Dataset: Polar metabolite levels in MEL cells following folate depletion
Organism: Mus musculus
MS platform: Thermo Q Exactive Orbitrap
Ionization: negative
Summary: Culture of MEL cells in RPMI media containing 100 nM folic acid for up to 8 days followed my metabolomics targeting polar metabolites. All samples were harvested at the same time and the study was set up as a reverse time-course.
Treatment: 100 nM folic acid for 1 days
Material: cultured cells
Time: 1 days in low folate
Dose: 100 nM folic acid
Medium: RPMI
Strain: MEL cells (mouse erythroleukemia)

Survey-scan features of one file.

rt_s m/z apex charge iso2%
194 126.056 3.7e4 - -
194 91.040 3.3e4 - -
194 94.956 3.2e4 - -
194 219.015 2.5e4 - -
196 127.030 4.1e5 - -
196 205.036 3.7e5 1 -
196 146.028 6.1e4 - -
196 186.114 4.8e4 - -
196 141.031 3.1e4 - -
196 327.192 3.1e4 - -
196 112.052 2.6e4 - -
196 133.945 2.5e4 - -
196 353.073 2.4e4 - -
197 176.039 3.5e5 1 -
197 139.976 4.3e4 - -
197 381.375 4.3e4 - -
197 102.020 3.6e4 - -
197 279.125 2.7e4 - -
198 166.958 1.3e5 - -
198 174.017 6.3e4 - -
198 764.525 4.9e4 - -
198 174.023 4.6e4 - -
198 234.151 3.0e4 - -
198 317.115 2.9e4 - -
198 111.057 2.7e4 - -
198 244.986 2.3e4 - -
198 79.957 2.3e4 - -
200 130.015 1.5e5 - -
200 308.297 2.5e4 - -
200 241.181 2.5e4 - -
200 142.999 2.5e4 - -
201 128.036 3.5e5 - -
201 275.169 3.1e4 - -
203 117.056 2.8e5 - -
203 257.031 1.4e5 - -
203 250.948 6.7e4 - -
203 174.013 3.1e4 - -
203 297.281 2.6e4 - -
203 762.515 2.3e4 - -
206 238.073 7.5e4 - -
